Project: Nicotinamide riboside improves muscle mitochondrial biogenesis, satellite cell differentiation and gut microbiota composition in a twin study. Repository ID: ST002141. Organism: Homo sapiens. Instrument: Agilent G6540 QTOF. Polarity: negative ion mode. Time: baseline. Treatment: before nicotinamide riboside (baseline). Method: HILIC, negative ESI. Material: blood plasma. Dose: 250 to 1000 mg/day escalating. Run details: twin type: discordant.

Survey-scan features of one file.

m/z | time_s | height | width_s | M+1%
548.997 | 174 | 1.2e3 | 22 | -
370.998 | 174 | 1.1e3 | 12 | -
568.993 | 174 | 1.1e3 | 6 | -
518.993 | 174 | 1.3e3 | 18 | -
480.991 | 174 | 1.3e3 | 13 | -
488.992 | 174 | 1.2e3 | 25 | -
474.986 | 174 | 1.1e3 | 6 | -
691.002 | 174 | 1.1e3 | 19 | -
725.003 | 174 | 1.0e3 | 57 | -
430.997 | 174 | 1.0e3 | 3 | -
721.000 | 174 | 1.0e3 | 12 | -
587.000 | 175 | 1.2e3 | 19 | -
226.994 | 175 | 1.2e3 | 17 | -
410.991 | 175 | 1.2e3 | 20 | -
654.999 | 175 | 1.1e3 | 23 | -
593.000 | 175 | 1.1e3 | 17 | -
805.003 | 175 | 1.1e3 | 24 | -
643.001 | 175 | 9.9e2 | 11 | -
618.992 | 175 | 9.8e2 | 5 | -
684.993 | 175 | 9.7e2 | 13 | -
422.998 | 175 | 1.6e3 | 26 | -
394.988 | 175 | 1.5e3 | 18 | -
530.997 | 175 | 1.2e3 | 24 | -
478.996 | 175 | 1.1e3 | 7 | -
744.993 | 175 | 1.0e3 | 13 | -
759.003 | 175 | 1.0e3 | 13 | -
747.005 | 175 | 1.0e3 | 12 | -
743.003 | 175 | 9.9e2 | 29 | -
657.000 | 176 | 1.3e3 | 17 | -
578.999 | 176 | 1.1e3 | 20 | -
590.997 | 176 | 1.0e3 | 8 | -
733.002 | 176 | 1.0e3 | 17 | -
708.999 | 177 | 1.3e3 | 7 | -
320.994 | 177 | 1.2e3 | 23 | -
474.997 | 177 | 1.0e3 | 10 | -
559.002 | 177 | 1.0e3 | 6 | -
754.996 | 177 | 1.0e3 | 20 | -
692.996 | 177 | 1.0e3 | 8 | -
540.994 | 177 | 1.4e3 | 10 | -
370.992 | 177 | 1.4e3 | 6 | -
522.997 | 177 | 1.2e3 | 16 | -
346.995 | 177 | 1.2e3 | 25 | -
462.990 | 177 | 1.0e3 | 6 | -
622.991 | 177 | 9.9e2 | 9 | -
280.988 | 177 | 9.9e2 | 10 | -
414.995 | 178 | 1.3e3 | 18 | -
372.999 | 178 | 1.2e3 | 6 | -
466.993 | 178 | 1.2e3 | 7 | -
779.003 | 178 | 1.2e3 | 29 | -
544.997 | 178 | 1.2e3 | 6 | -
440.991 | 178 | 1.5e3 | 7 | -
230.988 | 178 | 1.4e3 | 19 | -
546.999 | 178 | 1.3e3 | 21 | -
434.992 | 178 | 1.3e3 | 13 | -
684.997 | 178 | 1.1e3 | 9 | -
274.988 | 178 | 1.1e3 | 6 | -
262.993 | 178 | 1.0e3 | 10 | -
767.000 | 178 | 1.0e3 | 57 | -
634.990 | 178 | 9.7e2 | 5 | -
322.993 | 179 | 1.4e3 | 9 | -
682.997 | 179 | 1.1e3 | 12 | -
670.995 | 179 | 1.1e3 | 12 | -
811.000 | 179 | 1.0e3 | 24 | -
790.998 | 179 | 9.7e2 | 13 | -
581.002 | 180 | 1.5e3 | 5 | -
428.991 | 180 | 1.3e3 | 10 | -
370.997 | 180 | 1.3e3 | 11 | -
380.998 | 180 | 1.1e3 | 8 | -
552.999 | 180 | 1.1e3 | 15 | -
314.990 | 180 | 1.5e3 | 16 | -
426.988 | 180 | 1.4e3 | 12 | -
775.003 | 180 | 1.1e3 | 10 | -
454.998 | 181 | 1.5e3 | 9 | -
324.991 | 182 | 1.5e3 | 4 | -
400.993 | 182 | 1.4e3 | 12 | -
568.998 | 182 | 1.2e3 | 15 | -
462.996 | 182 | 1.1e3 | 7 | -
680.998 | 182 | 1.1e3 | 20 | -
577.001 | 182 | 1.1e3 | 11 | -
709.000 | 182 | 1.1e3 | 10 | -
310.992 | 182 | 1.0e3 | 15 | -
619.003 | 182 | 9.9e2 | 10 | -
755.008 | 182 | 9.9e2 | 5 | -
494.993 | 182 | 1.4e3 | 7 | -
420.995 | 182 | 1.3e3 | 24 | -
602.995 | 182 | 1.3e3 | 15 | -
555.000 | 182 | 1.2e3 | 37 | -
378.994 | 182 | 1.2e3 | 7 | -
616.997 | 182 | 1.1e3 | 9 | -
320.999 | 182 | 1.1e3 | 8 | -
274.993 | 182 | 1.1e3 | 10 | -
432.993 | 183 | 1.4e3 | 14 | -
528.997 | 183 | 1.2e3 | 20 | -
406.993 | 183 | 1.2e3 | 15 | -
504.998 | 183 | 1.2e3 | 14 | -
630.999 | 183 | 1.1e3 | 15 | -
611.000 | 183 | 1.1e3 | 9 | -
528.264 | 183 | 1.0e3 | 8 | -
460.998 | 183 | 9.7e2 | 7 | -
368.990 | 183 | 1.6e3 | 43 | -
388.994 | 183 | 1.5e3 | 48 | -
418.994 | 183 | 1.3e3 | 24 | -
571.000 | 183 | 1.2e3 | 9 | -
334.990 | 183 | 1.1e3 | 19 | -
624.993 | 183 | 1.1e3 | 10 | -
659.000 | 183 | 1.1e3 | 9 | -
638.998 | 183 | 1.1e3 | 20 | -
688.999 | 183 | 1.1e3 | 13 | -
667.004 | 183 | 1.0e3 | 13 | -
793.000 | 183 | 1.0e3 | 22 | -
500.998 | 183 | 9.8e2 | 6 | -
268.987 | 184 | 1.5e3 | 9 | -
292.993 | 184 | 1.2e3 | 7 | -
640.997 | 184 | 1.1e3 | 12 | -
404.997 | 184 | 1.1e3 | 16 | -
746.996 | 184 | 1.1e3 | 13 | -
635.001 | 184 | 1.0e3 | 4 | -
511.000 | 184 | 9.7e2 | 3 | -
354.995 | 184 | 9.7e2 | 7 | -
470.995 | 185 | 1.4e3 | 18 | -
520.997 | 185 | 1.4e3 | 7 | -
556.997 | 185 | 1.3e3 | 26 | -
550.996 | 185 | 1.3e3 | 28 | -
508.990 | 185 | 1.1e3 | 20 | -
694.993 | 185 | 1.1e3 | 11 | -
649.000 | 185 | 1.1e3 | 10 | -
574.996 | 185 | 1.1e3 | 9 | -
773.001 | 185 | 1.1e3 | 10 | -
544.997 | 185 | 1.1e3 | 7 | -
710.998 | 185 | 1.0e3 | 6 | -
607.002 | 185 | 1.0e3 | 7 | -
762.996 | 185 | 9.9e2 | 8 | -
250.992 | 185 | 9.7e2 | 12 | -
290.997 | 185 | 1.2e3 | 22 | -
804.993 | 185 | 1.1e3 | 10 | -
797.005 | 185 | 1.1e3 | 14 | -
739.000 | 185 | 1.1e3 | 31 | -
316.991 | 185 | 1.1e3 | 14 | -
542.998 | 185 | 1.0e3 | 12 | -
600.997 | 185 | 1.0e3 | 19 | -
298.996 | 185 | 1.0e3 | 20 | -
580.993 | 185 | 9.8e2 | 20 | -
533.001 | 185 | 9.8e2 | 8 | -
118.993 | 186 | 1.1e3 | 4 | -
119.036 | 186 | 1.1e3 | 48 | -
416.992 | 186 | 1.1e3 | 8 | -
492.998 | 186 | 1.1e3 | 11 | -
410.989 | 186 | 1.1e3 | 8 | -
428.989 | 186 | 1.0e3 | 7 | -
286.986 | 186 | 9.9e2 | 10 | -
312.989 | 186 | 1.3e3 | 29 | -
530.993 | 186 | 1.3e3 | 6 | -
386.991 | 186 | 1.3e3 | 13 | -
350.992 | 186 | 1.1e3 | 6 | -
612.992 | 186 | 1.1e3 | 9 | -
662.994 | 186 | 1.1e3 | 9 | -
526.994 | 187 | 1.4e3 | 11 | -
552.993 | 187 | 1.3e3 | 24 | -
484.993 | 187 | 1.1e3 | 6 | -
692.999 | 187 | 1.1e3 | 4 | -
588.990 | 187 | 1.0e3 | 7 | -
430.989 | 187 | 9.8e2 | 6 | -
522.992 | 187 | 9.7e2 | 4 | -
304.990 | 187 | 9.6e2 | 10 | -
472.995 | 188 | 1.2e3 | 4 | -
524.989 | 188 | 1.1e3 | 4 | -
336.995 | 188 | 1.1e3 | 4 | -
715.001 | 188 | 1.0e3 | 7 | -
446.990 | 188 | 9.8e2 | 6 | -
264.935 | 188 | 1.4e3 | 2 | -
636.998 | 188 | 1.2e3 | 15 | -
482.994 | 189 | 1.4e3 | 15 | -
342.991 | 189 | 9.9e2 | 4 | -
396.995 | 190 | 1.0e3 | 6 | -
378.997 | 190 | 1.0e3 | 6 | -
1136.494 | 191 | 1.4e3 | 4 | 61
1306.418 | 191 | 1.4e3 | 5 | -
1222.455 | 191 | 1.2e3 | 4 | 45
382.841 | 191 | 1.6e3 | 6 | -
1390.376 | 192 | 1.1e3 | 4 | 53
634.726 | 193 | 1.4e3 | 6 | -
466.803 | 193 | 1.2e3 | 6 | -
120.928 | 195 | 1.1e3 | 3 | -
244.989 | 196 | 1.5e3 | 4 | -
436.995 | 196 | 1.1e3 | 3 | -
470.993 | 196 | 1.1e3 | 5 | -
555.005 | 196 | 1.1e3 | 9 | -
462.996 | 196 | 1.0e3 | 7 | -
1006.079 | 196 | 1.5e3 | 4 | -
510.999 | 196 | 1.1e3 | 2 | -
454.997 | 196 | 9.9e2 | 4 | -
189.040 | 196 | 9.8e2 | 2 | -
1002.083 | 197 | 1.6e3 | 4 | -
184.832 | 199 | 1.0e3 | 12 | -
482.559 | 202 | 1.5e3 | 13 | -
706.353 | 202 | 1.2e3 | 14 | -
428.998 | 202 | 1.6e3 | 4 | -
510.998 | 202 | 1.5e3 | 29 | -
260.761 | 202 | 1.5e3 | 10 | -
600.998 | 202 | 1.4e3 | 26 | -
512.996 | 202 | 1.4e3 | 9 | -
558.490 | 202 | 1.3e3 | 14 | -
492.993 | 202 | 1.2e3 | 9 | -
526.992 | 202 | 1.2e3 | 7 | -
660.993 | 202 | 1.2e3 | 4 | -
210.931 | 202 | 1.0e3 | 4 | -
526.997 | 203 | 1.6e3 | 16 | -
490.999 | 203 | 1.6e3 | 9 | -
284.996 | 203 | 1.5e3 | 16 | -
563.003 | 203 | 1.5e3 | 7 | -
498.995 | 203 | 1.5e3 | 20 | -
464.997 | 203 | 1.4e3 | 9 | -
430.997 | 203 | 1.4e3 | 28 | -
454.998 | 203 | 1.4e3 | 9 | -
388.996 | 203 | 1.4e3 | 39 | -
408.627 | 203 | 1.3e3 | 17 | -
576.998 | 203 | 1.3e3 | 40 | -
256.766 | 203 | 1.3e3 | 11 | -
312.995 | 203 | 1.2e3 | 5 | -
378.994 | 203 | 1.2e3 | 7 | -
330.699 | 203 | 1.2e3 | 9 | -
398.997 | 203 | 1.2e3 | 12 | -
484.555 | 203 | 1.2e3 | 14 | -
554.992 | 203 | 1.2e3 | 4 | -
759.005 | 203 | 1.1e3 | 9 | -
624.996 | 203 | 1.1e3 | 5 | -
685.010 | 203 | 1.0e3 | 4 | -
704.355 | 203 | 9.8e2 | 13 | -
556.492 | 204 | 1.6e3 | 15 | -
470.995 | 204 | 1.6e3 | 72 | -
468.993 | 204 | 1.5e3 | 21 | -
162.839 | 204 | 1.5e3 | 17 | -
354.992 | 204 | 1.4e3 | 13 | -
344.993 | 204 | 1.4e3 | 3 | -
336.992 | 204 | 1.4e3 | 4 | -
544.999 | 204 | 1.4e3 | 6 | -
620.997 | 204 | 1.3e3 | 27 | -
372.995 | 204 | 1.3e3 | 7 | -
629.003 | 204 | 1.2e3 | 4 | -
480.561 | 204 | 1.2e3 | 15 | -
747.003 | 204 | 1.2e3 | 17 | -
611.003 | 204 | 1.2e3 | 6 | -
240.991 | 204 | 1.2e3 | 18 | -
528.995 | 204 | 1.1e3 | 27 | -
304.994 | 204 | 1.1e3 | 7 | -
859.003 | 204 | 1.1e3 | 73 | -
780.287 | 204 | 1.1e3 | 7 | -
760.999 | 204 | 1.0e3 | 9 | -
677.007 | 204 | 1.0e3 | 7 | -
222.986 | 204 | 1.0e3 | 5 | -
282.992 | 204 | 9.9e2 | 10 | -
681.004 | 204 | 9.7e2 | 6 | -
476.992 | 204 | 1.5e3 | 23 | -
520.995 | 204 | 1.5e3 | 31 | -
622.998 | 204 | 1.5e3 | 64 | -
380.993 | 204 | 1.4e3 | 13 | -
298.993 | 204 | 1.4e3 | 13 | -
560.999 | 204 | 1.4e3 | 14 | -
769.004 | 204 | 1.4e3 | 29 | -
306.997 | 204 | 1.4e3 | 14 | -
367.001 | 204 | 1.4e3 | 7 | -
524.995 | 204 | 1.3e3 | 31 | -
1008.071 | 204 | 1.3e3 | 6 | -
562.994 | 204 | 1.3e3 | 8 | -
340.999 | 204 | 1.3e3 | 10 | -
675.002 | 204 | 1.3e3 | 42 | -
424.990 | 204 | 1.3e3 | 13 | -
595.002 | 204 | 1.3e3 | 6 | -
597.000 | 204 | 1.2e3 | 22 | -
414.997 | 204 | 1.2e3 | 6 | -
606.998 | 204 | 1.2e3 | 8 | -
687.001 | 204 | 1.2e3 | 17 | -
648.996 | 204 | 1.2e3 | 7 | -
718.994 | 204 | 1.2e3 | 8 | -
680.998 | 204 | 1.2e3 | 17 | -
853.005 | 204 | 1.2e3 | 20 | -
632.421 | 204 | 1.2e3 | 10 | -
663.005 | 204 | 1.2e3 | 7 | -
731.003 | 204 | 1.1e3 | 6 | -
478.996 | 204 | 1.1e3 | 8 | -
1000.083 | 204 | 1.1e3 | 6 | -
250.992 | 204 | 1.1e3 | 28 | -
630.423 | 204 | 1.1e3 | 12 | -
835.003 | 204 | 1.0e3 | 24 | -
865.004 | 204 | 1.0e3 | 54 | -
216.992 | 204 | 1.0e3 | 8 | -
370.991 | 204 | 9.6e2 | 6 | -
452.992 | 205 | 1.5e3 | 13 | -
1006.074 | 205 | 1.5e3 | 9 | -
338.994 | 205 | 1.4e3 | 23 | -
689.001 | 205 | 1.4e3 | 18 | -
386.993 | 205 | 1.4e3 | 16 | -
602.996 | 205 | 1.4e3 | 74 | -
444.992 | 205 | 1.3e3 | 17 | -
286.991 | 205 | 1.3e3 | 10 | -
256.990 | 205 | 1.3e3 | 11 | -
703.000 | 205 | 1.3e3 | 23 | -
496.994 | 205 | 1.3e3 | 17 | -
670.998 | 205 | 1.2e3 | 43 | -
708.351 | 205 | 1.2e3 | 10 | -
633.003 | 205 | 1.2e3 | 12 | -
262.994 | 205 | 1.2e3 | 17 | -
737.001 | 205 | 1.2e3 | 20 | -
719.004 | 205 | 1.2e3 | 5 | -
348.994 | 205 | 1.2e3 | 8 | -
474.997 | 205 | 1.2e3 | 7 | -
588.992 | 205 | 1.1e3 | 2 | -
657.000 | 205 | 1.1e3 | 9 | -
809.001 | 205 | 1.1e3 | 39 | -
711.002 | 205 | 1.1e3 | 6 | -
819.003 | 205 | 1.1e3 | 16 | -
708.998 | 205 | 1.1e3 | 17 | -
298.998 | 205 | 1.1e3 | 13 | -
236.982 | 205 | 1.0e3 | 15 | -
841.002 | 205 | 1.0e3 | 22 | -
678.996 | 205 | 1.0e3 | 4 | -
748.995 | 205 | 1.0e3 | 7 | -
330.994 | 205 | 1.0e3 | 7 | -
883.007 | 205 | 1.0e3 | 15 | -
752.998 | 205 | 9.7e2 | 4 | -
324.994 | 205 | 1.5e3 | 12 | -
582.998 | 205 | 1.5e3 | 37 | -
426.989 | 205 | 1.5e3 | 6 | -
332.994 | 205 | 1.5e3 | 24 | -
642.999 | 205 | 1.4e3 | 23 | -
653.000 | 205 | 1.3e3 | 10 | -
581.001 | 205 | 1.3e3 | 13 | -
658.999 | 205 | 1.3e3 | 24 | -
288.995 | 205 | 1.3e3 | 10 | -
566.994 | 205 | 1.2e3 | 12 | -
641.000 | 205 | 1.2e3 | 15 | -
320.995 | 205 | 1.1e3 | 17 | -
226.994 | 205 | 1.1e3 | 16 | -
560.487 | 205 | 1.1e3 | 7 | -
194.987 | 205 | 1.0e3 | 5 | -
190.994 | 205 | 1.0e3 | 7 | -
833.003 | 205 | 1.0e3 | 7 | -
434.994 | 206 | 1.5e3 | 24 | -
420.994 | 206 | 1.5e3 | 23 | -
352.990 | 206 | 1.5e3 | 17 | -
552.993 | 206 | 1.5e3 | 11 | -
518.997 | 206 | 1.4e3 | 17 | -
502.994 | 206 | 1.3e3 | 18 | -
462.993 | 206 | 1.3e3 | 8 | -
254.989 | 206 | 1.3e3 | 17 | -
682.999 | 206 | 1.2e3 | 14 | -
495.001 | 206 | 1.1e3 | 6 | -
738.996 | 206 | 1.1e3 | 10 | -
274.994 | 206 | 1.1e3 | 6 | -
829.001 | 206 | 1.0e3 | 5 | -
625.001 | 206 | 1.0e3 | 26 | -
432.996 | 207 | 1.5e3 | 11 | -
604.999 | 207 | 1.5e3 | 42 | -
637.000 | 207 | 1.5e3 | 16 | -
516.998 | 207 | 1.4e3 | 7 | -
586.999 | 207 | 1.4e3 | 2 | -
619.000 | 207 | 1.3e3 | 13 | -
556.997 | 207 | 1.3e3 | 73 | -
666.999 | 207 | 1.3e3 | 75 | -
713.006 | 207 | 1.1e3 | 8 | -
290.997 | 207 | 1.0e3 | 6 | -
394.990 | 207 | 1.6e3 | 32 | -
482.997 | 207 | 1.5e3 | 20 | -
570.993 | 207 | 1.4e3 | 7 | -
671.007 | 207 | 1.3e3 | 4 | -
414.990 | 207 | 1.3e3 | 4 | -
558.996 | 207 | 1.3e3 | 40 | -
252.992 | 207 | 1.3e3 | 18 | -
685.000 | 207 | 1.2e3 | 13 | -
322.994 | 207 | 1.2e3 | 21 | -
679.006 | 207 | 1.1e3 | 6 | -
410.993 | 207 | 1.1e3 | 14 | -
616.998 | 208 | 1.5e3 | 38 | -
330.997 | 208 | 1.4e3 | 3 | -
730.996 | 208 | 1.3e3 | 6 | -
612.999 | 208 | 1.2e3 | 15 | -
428.991 | 208 | 1.2e3 | 5 | -
588.998 | 208 | 1.2e3 | 18 | -
831.004 | 208 | 1.0e3 | 15 | -
280.987 | 208 | 1.5e3 | 26 | -
364.994 | 208 | 1.4e3 | 20 | -
538.995 | 208 | 1.3e3 | 48 | -
672.999 | 208 | 1.2e3 | 45 | -
654.995 | 208 | 1.2e3 | 17 | -
775.004 | 208 | 1.1e3 | 12 | -
348.998 | 208 | 9.9e2 | 4 | -
803.003 | 208 | 9.9e2 | 75 | -
290.993 | 208 | 9.7e2 | 8 | -
366.995 | 209 | 1.5e3 | 14 | -
487.002 | 209 | 1.5e3 | 7 | -
438.998 | 209 | 1.4e3 | 21 | -
342.988 | 209 | 1.4e3 | 12 | -
631.000 | 209 | 1.3e3 | 17 | -
460.999 | 209 | 1.3e3 | 21 | -
773.008 | 209 | 1.1e3 | 12 | -
628.999 | 209 | 1.1e3 | 9 | -
242.991 | 209 | 9.7e2 | 8 | -
448.995 | 210 | 1.4e3 | 13 | -
693.002 | 210 | 1.3e3 | 39 | -
500.988 | 210 | 1.2e3 | 5 | -
